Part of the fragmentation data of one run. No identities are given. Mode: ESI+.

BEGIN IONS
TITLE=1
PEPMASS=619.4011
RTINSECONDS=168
204.1210 7
220.1496 7
248.1487 29
292.1744 37
336.1986 40
337.1977 11
380.2271 29
381.2242 6
424.2483 15
468.2969 6
546.3569 7
574.3409 100
575.3493 27
604.3522 10
END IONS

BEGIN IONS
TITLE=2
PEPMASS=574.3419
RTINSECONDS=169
217.1069 11
248.1557 10
292.1770 43
336.2003 27
337.2029 21
380.2274 29
381.2124 19
418.1360 10
425.2609 13
503.2859 10
533.4206 10
546.3620 12
558.2970 9
574.3427 100
END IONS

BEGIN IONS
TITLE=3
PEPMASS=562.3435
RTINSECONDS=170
103.0384 5
133.0860 7
134.0901 4
149.0215 4
156.0433 4
235.0814 4
306.2189 4
367.2067 7
381.1475 4
386.9612 4
517.2914 7
518.2892 4
544.3160 6
562.3442 100
END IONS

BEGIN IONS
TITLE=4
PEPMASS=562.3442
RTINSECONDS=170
81.0321 8
177.1117 8
255.0749 10
385.2088 14
456.2866 8
457.2952 9
502.2430 9
518.7814 11
527.1186 8
543.3104 9
544.3312 35
545.3393 9
547.3286 21
562.3465 100
END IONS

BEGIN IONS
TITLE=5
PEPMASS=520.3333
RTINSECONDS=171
103.0489 19
133.0833 100
144.0654 20
178.1183 25
221.1402 34
222.1406 22
265.1026 20
265.1648 24
268.1661 25
297.1891 23
474.2276 24
480.9893 27
503.3118 27
518.2487 27
END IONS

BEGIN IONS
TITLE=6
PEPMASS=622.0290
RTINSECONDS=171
129.0969 5
160.0954 5
263.1672 7
290.9295 8
292.1763 7
331.9514 10
338.2134 10
373.8584 5
393.9710 6
410.2288 5
574.3534 5
618.1229 5
619.3755 10
622.0312 100
END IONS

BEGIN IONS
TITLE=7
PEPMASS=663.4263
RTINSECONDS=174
204.1288 28
245.0257 13
292.1774 60
322.1874 13
336.2000 24
380.2377 14
417.2205 12
424.2561 27
532.2969 13
618.3732 100
619.3713 48
622.0267 25
648.3846 21
661.0646 15
END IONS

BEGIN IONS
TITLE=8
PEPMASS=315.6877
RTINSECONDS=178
101.0576 28
133.0867 100
144.0758 36
149.0656 28
166.0890 32
177.1121 78
203.1388 32
206.0162 26
232.1295 36
278.0913 26
300.1802 29
306.1953 53
307.1875 31
310.0854 29
END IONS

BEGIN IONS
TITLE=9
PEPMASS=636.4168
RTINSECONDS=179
177.1130 35
213.0939 10
228.1210 8
265.1740 9
306.1182 9
343.1126 8
400.0373 8
509.9409 8
513.0834 8
581.3336 10
591.3591 12
618.3634 13
624.7509 8
636.4133 100
END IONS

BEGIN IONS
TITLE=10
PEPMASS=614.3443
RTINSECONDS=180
110.0723 55
113.0629 41
130.0631 34
148.0802 39
280.1273 39
282.0911 32
321.1265 35
336.1924 33
357.0100 49
390.8678 39
419.1501 37
594.0237 36
595.3369 35
614.3453 100
END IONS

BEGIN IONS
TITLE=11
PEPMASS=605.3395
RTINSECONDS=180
103.0386 30
133.0827 32
177.0860 14
177.1125 32
192.0956 13
199.1780 15
221.1368 59
279.1488 14
321.0945 18
328.2047 22
343.2202 18
591.3588 32
595.7655 18
605.3350 100
END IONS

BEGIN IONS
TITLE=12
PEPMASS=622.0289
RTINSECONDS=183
229.9215 8
271.9197 6
331.9558 6
351.9488 6
364.2103 7
391.9760 7
408.2619 8
474.0591 5
477.9861 13
558.0095 7
562.3073 6
603.3857 6
619.3885 8
622.0287 100
END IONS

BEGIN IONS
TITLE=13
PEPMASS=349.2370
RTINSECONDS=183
89.0577 26
133.0849 100
177.1133 19
187.1072 20
192.0925 19
197.0537 21
273.1804 16
296.0389 15
306.2052 15
332.2909 26
335.1488 22
346.1369 13
347.1684 22
347.6642 25
END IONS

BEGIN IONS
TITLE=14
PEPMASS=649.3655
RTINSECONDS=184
89.0590 50
133.0855 61
148.0686 41
177.1115 61
235.0978 34
235.1181 39
267.1817 49
345.1432 34
348.7131 41
381.1629 33
464.6613 34
636.3892 36
647.4360 65
649.3615 100
END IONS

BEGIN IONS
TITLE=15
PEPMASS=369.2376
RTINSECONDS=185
89.0691 62
133.0896 91
134.0878 71
145.0980 55
242.1529 91
261.1296 64
262.1648 81
264.1626 68
279.1728 55
288.2339 62
305.1561 76
306.1871 84
350.2064 100
367.1674 58
END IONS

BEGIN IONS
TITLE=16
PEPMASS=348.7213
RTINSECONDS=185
89.0589 100
123.1131 13
130.0868 16
133.0853 87
155.0998 15
177.1120 95
178.1141 15
195.1209 12
199.1337 18
210.1216 15
221.1408 14
243.1562 35
340.2164 29
347.1643 14
END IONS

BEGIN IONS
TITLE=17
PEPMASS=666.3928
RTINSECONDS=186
133.0888 29
177.1066 19
329.1975 19
408.2597 31
418.2009 21
453.2892 21
479.1949 21
622.0288 100
623.0240 46
636.0215 18
646.4045 21
647.4003 24
663.8288 17
666.3839 23
END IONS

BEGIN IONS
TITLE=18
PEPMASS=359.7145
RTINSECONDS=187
89.0594 97
133.0849 53
173.0828 36
177.1095 100
188.1046 39
207.0671 50
210.1154 66
231.1172 50
233.0789 32
307.1790 35
309.1853 37
319.0453 33
341.2061 36
351.7060 70
END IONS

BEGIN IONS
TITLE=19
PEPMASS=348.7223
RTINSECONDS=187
75.0731 27
89.0602 73
102.0729 26
103.0393 61
131.0694 36
133.0836 100
134.0907 24
177.1128 37
199.1229 76
201.1130 24
221.1402 63
233.0744 33
245.1609 26
302.1949 30
END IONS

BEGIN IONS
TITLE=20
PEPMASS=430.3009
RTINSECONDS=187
103.0749 21
105.0960 10
133.0884 36
147.0960 12
205.1474 11
228.1061 13
254.1723 20
269.1500 10
297.1157 11
307.2142 10
347.1618 10
357.1242 33
413.2722 100
413.3397 13
END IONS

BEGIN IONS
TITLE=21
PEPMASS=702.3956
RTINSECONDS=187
123.0881 19
129.0558 17
284.8903 17
285.1425 16
334.9142 15
498.1592 16
516.9820 28
604.8153 24
606.1899 15
609.1337 21
670.2993 15
700.5981 19
700.8344 18
702.3979 100
END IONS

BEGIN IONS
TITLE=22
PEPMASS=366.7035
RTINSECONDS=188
87.0413 8
101.0584 8
103.0405 6
145.0625 6
147.0659 6
220.9472 6
221.1468 7
231.1230 6
239.1181 8
283.1501 6
335.6838 8
343.0508 6
347.1430 7
365.1192 100
END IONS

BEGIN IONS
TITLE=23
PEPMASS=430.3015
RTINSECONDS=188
103.0792 25
133.0859 22
147.1023 45
177.1113 42
228.1183 100
235.1537 24
290.1718 21
331.1452 24
336.2001 21
380.2324 27
401.6900 22
413.2743 93
415.2975 25
430.2979 64
END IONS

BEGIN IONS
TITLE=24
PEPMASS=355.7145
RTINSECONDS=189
117.0544 48
133.0878 100
134.0837 42
147.0986 56
176.1462 34
191.1004 33
221.1405 36
228.1203 37
285.1784 33
295.1851 36
316.1633 36
322.2321 34
339.2466 92
354.1792 37
END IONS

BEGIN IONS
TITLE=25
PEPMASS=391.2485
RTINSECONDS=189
89.0577 100
103.0409 46
133.0896 82
133.1259 46
177.1001 58
221.1387 67
245.0894 39
321.1084 47
326.0337 43
350.2208 41
351.7325 43
371.1441 47
382.7345 42
384.7085 41
END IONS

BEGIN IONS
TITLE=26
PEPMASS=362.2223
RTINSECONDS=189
89.0592 69
102.0671 9
107.0713 6
124.0792 16
133.0858 100
149.0249 9
175.0983 7
177.1121 46
178.1179 7
193.0496 26
221.1368 37
243.1488 6
343.1437 10
362.2233 8
END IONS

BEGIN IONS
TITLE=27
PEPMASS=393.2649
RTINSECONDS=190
89.0592 87
115.0739 64
133.0887 54
160.0988 55
175.0922 59
177.1120 68
201.9726 55
239.1431 82
241.0204 67
261.0868 53
306.1838 65
309.1852 53
353.2120 71
391.1756 100
END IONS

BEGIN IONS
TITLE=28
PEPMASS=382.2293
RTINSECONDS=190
89.0592 49
131.0682 19
133.0865 94
166.0846 25
167.1094 16
177.1113 100
178.1210 16
210.1164 21
221.1383 35
232.1283 16
336.0226 16
362.7271 19
373.2147 66
373.7102 35
END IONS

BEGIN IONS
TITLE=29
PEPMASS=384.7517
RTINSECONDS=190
89.0576 92
103.0408 50
104.0766 36
133.0829 46
141.0547 31
177.1185 100
179.1148 31
203.1323 31
282.1320 44
305.1821 32
311.2089 33
351.7094 37
382.1929 33
382.2935 38
END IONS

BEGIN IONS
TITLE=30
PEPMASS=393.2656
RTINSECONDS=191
89.0568 37
133.0868 100
147.0613 10
167.1090 12
177.1138 74
179.1292 10
221.1409 10
324.9882 12
364.6882 12
384.2288 15
384.7384 12
385.7373 10
391.1901 32
391.6938 18
END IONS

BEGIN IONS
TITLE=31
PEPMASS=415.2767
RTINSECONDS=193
89.0618 96
175.0923 53
177.1081 100
199.1914 67
223.1424 53
317.1716 57
318.6828 72
349.1771 45
384.7284 46
391.1557 65
395.2436 46
406.7205 53
410.8212 50
413.7520 60
END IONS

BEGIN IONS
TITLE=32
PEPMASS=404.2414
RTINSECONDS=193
89.0594 100
133.0861 61
144.0781 21
155.0955 19
166.0895 53
175.0973 18
177.1117 90
188.1027 24
189.0422 29
232.1284 17
373.7151 26
395.2212 99
395.7322 45
396.2427 35
END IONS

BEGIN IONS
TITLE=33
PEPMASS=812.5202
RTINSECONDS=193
133.0938 7
161.0160 6
173.1257 7
177.1133 14
211.1364 7
245.1207 7
317.0307 8
354.1400 6
359.2187 6
529.2695 7
633.8375 8
808.8986 8
810.1230 7
812.5222 100
END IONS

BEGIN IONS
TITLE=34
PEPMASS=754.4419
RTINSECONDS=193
133.0806 24
147.0814 32
209.1303 22
277.1859 29
433.2006 26
503.1799 19
578.2265 21
667.8192 19
707.3936 23
709.3704 21
710.0223 28
746.3422 22
752.4503 19
754.4399 100
END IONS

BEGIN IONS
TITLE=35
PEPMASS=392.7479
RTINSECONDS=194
89.0620 43
133.0849 100
144.0753 11
155.0975 14
175.0958 16
177.1150 46
199.1254 12
219.1227 15
221.1376 44
243.1573 16
287.1916 11
353.2094 12
384.2277 13
391.1916 12
END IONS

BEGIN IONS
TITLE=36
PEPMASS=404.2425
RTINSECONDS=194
133.0850 40
173.0812 18
177.1055 15
193.0489 100
195.0974 24
200.1846 16
210.1406 15
211.1131 14
281.1016 12
385.1922 16
387.1838 12
393.2530 21
395.2204 13
402.1075 12
END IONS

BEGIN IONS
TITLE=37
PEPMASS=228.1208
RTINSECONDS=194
95.0893 2
109.1056 12
151.0547 14
165.0991 5
187.0836 10
204.9643 16
228.1190 100
END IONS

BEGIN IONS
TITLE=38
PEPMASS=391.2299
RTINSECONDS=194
89.0589 51
103.0400 100
131.0757 45
133.0851 77
134.0865 24
147.0650 31
149.0304 29
177.1105 72
199.1227 74
218.1456 24
221.1378 49
243.1504 30
345.1689 27
348.1871 26
END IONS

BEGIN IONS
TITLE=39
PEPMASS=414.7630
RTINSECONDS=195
89.0592 97
124.0779 8
133.0864 100
175.1046 7
177.1113 82
199.1273 20
221.1396 14
243.1541 19
265.1674 20
309.2024 7
353.2260 9
397.2495 7
406.2476 28
406.7503 8
END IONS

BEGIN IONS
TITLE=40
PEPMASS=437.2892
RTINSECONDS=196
89.0598 100
133.0826 81
139.0379 31
177.1136 46
177.1295 24
183.1004 28
221.1428 25
311.2164 60
335.0491 27
353.2123 50
382.1214 38
407.3636 25
429.2814 30
437.2904 64
END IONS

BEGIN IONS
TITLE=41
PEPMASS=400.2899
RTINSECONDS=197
105.1207 36
147.0880 27
177.1126 28
193.0543 24
206.1418 27
209.0650 32
249.1843 26
308.1833 34
325.6889 24
335.2589 27
339.2891 24
353.9193 24
383.2665 100
384.2690 60
END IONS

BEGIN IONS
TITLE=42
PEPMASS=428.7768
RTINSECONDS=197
89.0600 100
103.0402 29
133.0863 84
155.0956 19
175.0972 33
177.1117 68
191.1324 19
208.1342 20
221.1327 30
228.1243 22
253.1240 25
417.7415 21
418.7497 43
422.2553 30
END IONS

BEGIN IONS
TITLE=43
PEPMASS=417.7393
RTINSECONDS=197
84.0841 71
103.0395 62
149.0583 49
187.0814 41
199.0347 50
221.1471 73
226.1065 77
266.1617 44
301.1759 54
318.1378 40
347.2006 100
401.1557 71
403.2440 39
415.1956 52
END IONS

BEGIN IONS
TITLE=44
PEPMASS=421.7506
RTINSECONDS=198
80.0530 49
89.0532 50
103.0385 100
131.0725 67
133.0842 89
217.1016 82
243.1512 46
244.9655 46
275.0692 42
309.1835 39
398.7500 51
404.2143 45
419.2305 94
420.2316 91
END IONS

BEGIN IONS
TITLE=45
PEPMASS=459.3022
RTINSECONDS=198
117.0854 36
133.0870 100
134.0901 32
219.1252 35
220.1204 39
221.1443 49
265.1615 34
313.1223 30
418.9361 30
450.7883 70
451.8842 33
452.2332 45
452.2841 41
459.3043 29
END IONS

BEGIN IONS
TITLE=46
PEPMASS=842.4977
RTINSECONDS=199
89.0622 45
213.1145 45
241.1248 51
270.0830 64
285.0969 49
310.1989 76
338.2101 49
540.1045 72
634.8339 45
656.2267 47
689.2158 52
722.3450 49
826.4832 59
837.2879 100
END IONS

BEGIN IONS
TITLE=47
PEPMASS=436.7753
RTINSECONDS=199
89.0599 52
103.0359 12
117.0907 8
133.0863 100
177.1109 59
221.1382 37
281.1577 9
309.1881 17
371.2661 7
390.6595 8
406.2456 9
428.2608 13
428.7630 14
435.1910 7
END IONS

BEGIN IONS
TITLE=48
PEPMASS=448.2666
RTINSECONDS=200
89.0600 16
133.0836 13
144.0762 7
149.0258 6
177.1116 10
193.0497 100
194.0516 14
221.1389 12
237.0765 28
254.1362 6
431.1902 48
432.1925 7
437.2798 7
439.2482 11
END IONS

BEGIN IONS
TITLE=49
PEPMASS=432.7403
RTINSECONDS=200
91.0722 10
103.0391 13
133.0850 22
149.0296 15
155.0965 9
177.1070 16
193.0492 100
194.0513 10
199.1276 11
221.1326 22
228.1213 16
237.0760 37
265.1603 9
351.7147 16
END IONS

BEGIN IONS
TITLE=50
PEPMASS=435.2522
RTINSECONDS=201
89.0576 44
99.9858 29
103.0384 85
103.0740 41
133.0841 32
155.1003 30
175.1002 36
177.1161 100
195.0513 24
228.1210 57
229.1224 26
243.1415 30
361.1769 25
367.2113 28
END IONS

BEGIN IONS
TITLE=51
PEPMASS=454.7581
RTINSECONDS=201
103.0389 22
134.1077 5
151.0765 7
173.0738 5
177.1156 9
207.1390 5
270.1443 7
283.1761 5
298.1815 6
327.1628 5
412.2211 5
453.1727 100
453.2341 6
454.7602 4
END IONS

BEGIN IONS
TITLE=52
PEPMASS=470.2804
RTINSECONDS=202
89.0604 45
133.0853 100
152.0555 22
155.0976 24
164.9261 19
173.0764 19
177.1120 75
221.1439 20
222.1442 24
283.1660 25
458.7828 32
459.2868 20
461.2625 43
468.1469 26
END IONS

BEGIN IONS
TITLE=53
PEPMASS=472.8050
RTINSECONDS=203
89.0595 35
103.0392 21
133.0848 100
134.0906 14
177.1118 44
178.1129 5
191.1249 5
199.1278 25
221.1428 13
265.1675 7
281.1736 6
283.1747 6
309.1893 7
465.7794 19
END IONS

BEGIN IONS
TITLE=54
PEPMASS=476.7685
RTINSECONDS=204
89.0599 65
133.0849 84
148.0709 36
177.1110 100
193.0456 56
194.0484 47
219.1258 38
221.1376 44
228.1264 54
237.0743 64
296.1872 31
406.2417 34
465.7853 40
466.3168 35
END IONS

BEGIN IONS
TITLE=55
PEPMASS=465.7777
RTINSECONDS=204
103.0368 74
133.0851 84
147.0648 27
156.1050 39
177.1080 39
191.0917 27
220.1325 24
221.1292 32
228.1315 34
273.1633 28
367.1694 26
435.2479 24
463.2503 100
464.2527 33
END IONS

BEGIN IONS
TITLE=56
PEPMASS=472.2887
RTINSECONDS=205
89.0616 24
103.0374 40
103.0748 35
133.0845 100
134.0901 31
147.1020 26
168.1050 22
177.1137 45
191.1282 18
193.0487 62
221.1434 22
235.1202 17
237.0737 42
277.2049 16
END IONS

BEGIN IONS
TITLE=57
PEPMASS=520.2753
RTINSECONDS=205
89.0886 15
133.0837 17
140.0701 12
145.0449 12
160.0441 12
193.0441 20
233.0713 12
237.0700 21
247.1506 10
309.1884 10
337.1565 10
517.2838 23
517.3798 11
520.2747 100
END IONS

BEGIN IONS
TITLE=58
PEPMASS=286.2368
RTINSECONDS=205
117.0918 23
156.0856 18
167.1014 16
208.1406 14
217.0834 16
228.1217 16
241.1384 14
241.1704 21
242.1753 20
245.8591 12
253.1747 14
269.1401 18
270.2490 26
286.2368 100
END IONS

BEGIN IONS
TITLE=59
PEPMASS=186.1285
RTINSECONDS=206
89.0379 12
99.0625 16
122.9684 19
127.0921 15
145.1044 35
161.1023 13
162.0992 13
163.0920 8
163.1152 100
163.9413 13
170.1174 17
END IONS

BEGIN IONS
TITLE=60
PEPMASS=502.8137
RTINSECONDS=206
89.0592 57
124.0809 11
133.0859 100
134.0909 12
175.1009 13
177.1107 57
178.1137 11
219.1321 9
221.1329 23
243.1492 12
265.1627 20
287.1724 9
309.1938 10
502.8172 24
END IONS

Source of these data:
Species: Homo sapiens
MS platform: maXis
Preparation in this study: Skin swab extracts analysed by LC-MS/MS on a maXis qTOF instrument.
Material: skin swab extract
Study: skin swabs
Keywords: skin swabs, lesions
Repository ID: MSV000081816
